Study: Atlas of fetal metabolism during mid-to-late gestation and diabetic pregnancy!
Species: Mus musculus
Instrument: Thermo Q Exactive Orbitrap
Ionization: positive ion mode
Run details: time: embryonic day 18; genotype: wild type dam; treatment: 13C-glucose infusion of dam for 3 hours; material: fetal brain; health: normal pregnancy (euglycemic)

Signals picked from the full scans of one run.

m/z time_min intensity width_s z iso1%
177.0993 8.15 9.4e4 19 - -
264.0461 8.15 8.5e4 49 - -
113.0708 8.15 8.1e4 22 - -
351.1968 8.15 8.0e4 13 - -
179.0646 8.15 7.4e4 16 - -
144.0649 8.15 6.3e4 31 - -
214.0575 8.15 5.7e4 16 - -
177.0516 8.15 5.4e4 13 - -
250.0918 8.15 4.6e4 19 - -
180.0678 8.15 4.6e4 13 - -
279.1171 8.20 1.6e5 19 - -
184.0859 8.20 1.4e5 12 - -
329.1471 8.20 1.4e5 19 - -
179.1126 8.20 1.2e5 19 - -
246.0782 8.20 1.1e5 34 - -
176.0759 8.20 7.8e4 22 - -
102.1277 8.20 6.9e4 19 - -
387.1886 8.20 6.9e4 22 - -
176.1276 8.20 6.8e4 19 - -
134.0268 8.20 5.7e4 22 - -
409.1225 8.20 5.1e4 16 - -
271.1024 8.20 4.9e4 19 - -
342.2004 8.20 4.8e4 31 - -
298.0953 8.20 4.5e4 16 - -
358.1202 8.20 4.2e4 16 - -
511.0938 8.25 1.6e5 16 - -
302.0619 8.25 1.2e5 22 - -
378.0679 8.25 9.9e4 16 - -
214.0098 8.25 8.6e4 16 - -
270.0990 8.25 5.2e4 19 - -
306.0567 8.25 4.8e4 13 - -
238.0910 8.25 4.5e4 25 - -
324.0438 8.25 2.8e4 12 - -
101.0345 8.25 2.7e4 16 - -
118.0485 8.25 2.5e4 28 - -
129.0654 8.25 2.3e4 63 - -
306.0914 8.25 2.0e4 19 - -
118.0680 8.25 1.8e4 19 - -
282.1168 8.30 1.5e5 16 - -
195.0021 8.30 1.1e5 13 - -
212.1030 8.30 1.0e5 81 - -
356.0852 8.30 5.6e4 16 - -
365.1035 8.30 5.0e4 25 - -
112.0504 8.30 4.7e4 25 - -
560.0755 8.30 4.5e4 16 - -
207.0966 8.30 3.9e4 19 - -
187.0180 8.30 3.3e4 22 - -
345.1388 8.30 3.0e4 16 - -
299.3040 8.30 1.7e4 123 - -
360.1480 8.35 1.0e5 31 - -
431.0703 8.35 9.2e4 16 - -
310.1111 8.35 6.3e4 22 - -
190.0463 8.35 5.9e4 16 - -
212.1163 8.35 5.8e4 16 - -
212.0124 8.35 4.8e4 9 - -
164.0547 8.35 3.9e4 22 - -
741.1230 8.35 2.6e4 19 - -
306.0741 8.35 2.1e4 25 - -
263.0860 8.35 1.9e4 16 - -
115.0693 8.35 1.6e4 34 - -
279.0998 8.35 1.4e4 47 - -
630.0678 8.40 1.2e5 15 - -
342.0676 8.40 1.0e5 19 - -
205.0809 8.40 1.0e5 19 - -
234.0238 8.40 9.7e4 15 - -
395.1070 8.40 9.0e4 19 - -
519.1762 8.40 8.5e4 53 - -
263.0533 8.40 6.6e4 52 - -
172.0710 8.40 5.8e4 28 - -
347.0229 8.40 4.4e4 15 - -
212.0742 8.40 4.4e4 16 - -
442.1829 8.40 3.7e4 19 - -
332.1545 8.40 2.8e4 15 - -
288.1173 8.40 2.6e4 22 - -
432.2356 8.40 1.8e4 178 - -
208.1899 8.40 1.6e4 127 - -
247.0911 8.40 1.4e4 16 - -
423.1284 8.46 1.4e5 15 - -
423.0766 8.46 7.4e4 12 - -
255.0630 8.46 7.4e4 22 - -
819.1199 8.46 6.1e4 12 - -
260.0517 8.46 5.7e4 19 - -
614.1053 8.46 5.0e4 19 - -
340.0260 8.46 4.6e4 31 - -
290.0186 8.46 3.9e4 12 - -
519.1243 8.46 3.5e4 12 - -
216.0133 8.46 3.1e4 15 - -
213.0391 8.46 2.9e4 12 - -
319.1232 8.46 2.0e4 12 - -
365.2049 8.46 1.9e4 325 - -
280.1014 8.46 1.8e4 19 - -
243.1360 8.46 1.5e4 41 - -
244.1166 8.46 1.5e4 28 - -
149.1165 8.46 1.4e4 41 - -
615.1513 8.51 1.3e5 19 1 28
450.0162 8.51 1.2e5 19 - -
611.0961 8.51 1.2e5 19 1 46
639.0694 8.51 9.1e4 12 - -
180.0858 8.51 7.4e4 22 - -
148.0330 8.51 2.8e4 25 - -
138.0544 8.51 2.6e4 25 - -
450.0027 8.51 2.4e4 19 - -
212.0682 8.51 2.2e4 44 - -
343.1214 8.51 1.9e4 15 - -
239.0305 8.51 1.8e4 12 - -
630.1287 8.51 1.6e4 12 - -
171.0991 8.51 1.4e4 41 - -
171.1159 8.51 1.2e4 22 - -
491.0299 8.56 1.3e5 22 1 21
146.0263 8.56 1.3e5 22 - -
749.1038 8.56 1.1e5 15 1 33
639.1213 8.56 7.3e4 25 - -
468.0139 8.56 3.2e4 19 - -
466.0598 8.56 3.1e4 12 - -
506.0114 8.56 2.7e4 22 - -
433.0510 8.56 2.5e4 19 - -
308.0299 8.56 2.0e4 31 - -
211.8472 8.56 2.0e4 88 - -
204.1222 8.56 1.8e4 31 - -
277.1380 8.56 1.8e4 12 - -
168.0648 8.56 1.7e4 12 - -
125.0375 8.56 1.3e4 25 - -
262.1018 8.61 1.1e5 28 - -
212.1306 8.61 9.2e4 28 - -
142.0190 8.61 8.0e4 22 - -
175.0817 8.61 7.9e4 22 - -
494.0788 8.61 6.0e4 12 - -
890.1218 8.61 5.6e4 12 - -
382.1322 8.61 3.6e4 19 - -
732.0491 8.61 3.1e4 16 - -
257.0407 8.61 2.6e4 16 - -
635.0964 8.61 2.1e4 12 - -
262.0674 8.61 1.9e4 16 - -
241.0476 8.66 1.5e5 19 - -
220.0025 8.66 1.3e5 37 - -
851.0895 8.66 1.0e5 16 1 26
142.0458 8.66 9.5e4 12 - -
235.0913 8.66 6.6e4 28 - -
212.1076 8.66 4.9e4 88 - -
156.0544 8.66 3.9e4 22 - -
422.2220 8.66 3.8e4 22 - -
245.0409 8.66 3.4e4 22 - -
449.1079 8.66 3.4e4 28 - -
992.1088 8.66 3.3e4 13 - -
142.0488 8.66 3.0e4 22 - -
401.2454 8.66 2.7e4 127 - -
106.0861 8.66 2.7e4 304 - -
385.0571 8.66 1.7e4 19 - -
284.0408 8.66 1.7e4 13 - -
284.0781 8.66 1.7e4 12 - -
156.1007 8.66 1.6e4 25 - -
156.1280 8.66 1.4e4 28 - -
235.1680 8.66 1.3e4 34 - -
110.0711 8.72 1.4e5 72 - -
847.1178 8.72 9.7e4 13 - -
213.0931 8.72 9.7e4 56 - -
143.0229 8.72 7.6e4 22 - -
646.5806 8.72 6.1e4 13 - -
319.1594 8.72 5.4e4 19 - -
719.0747 8.72 4.2e4 13 - -
778.5949 8.72 3.5e4 13 - -
205.0214 8.72 2.9e4 22 - -
246.0478 8.72 2.8e4 22 - -
312.1299 8.72 2.6e4 22 - -
245.0883 8.72 2.5e4 19 - -
382.0658 8.72 2.4e4 13 - -
648.5649 8.72 1.9e4 13 - -
262.0251 8.72 1.8e4 19 - -
278.0973 8.72 1.8e4 16 - -
231.1151 8.72 1.1e4 25 - -
446.0443 8.77 1.4e5 22 - -
141.9802 8.77 8.4e4 19 - -
466.0182 8.77 8.0e4 19 - -
587.0646 8.77 6.8e4 16 - -
494.1306 8.77 6.4e4 22 - -
728.0807 8.77 5.1e4 16 - -
146.1644 8.77 4.9e4 16 - -
607.0368 8.77 3.9e4 16 - -
290.1440 8.77 3.0e4 16 - -
142.0174 8.77 3.0e4 28 - -
446.0310 8.77 2.3e4 16 - -
431.0889 8.77 2.1e4 22 - -
335.1016 8.77 1.8e4 19 - -
185.9893 8.77 1.8e4 25 - -
730.0438 8.77 1.8e4 16 - -
156.0239 8.77 1.7e4 22 - -
375.0938 8.77 1.7e4 16 - -
263.1051 8.77 1.7e4 34 - -
364.9923 8.77 1.6e4 16 - -
240.1695 8.77 1.4e4 25 - -
439.2084 8.77 1.3e4 34 - -
201.1114 8.77 1.2e4 242 - -
349.0525 8.82 1.4e5 22 - -
250.0496 8.82 9.3e4 31 - -
343.0103 8.82 8.5e4 25 - -
232.1393 8.82 4.8e4 19 - -
490.0706 8.82 4.1e4 16 - -
327.0065 8.82 4.1e4 133 - -
304.1598 8.82 3.5e4 19 - -
364.0916 8.82 3.1e4 16 - -
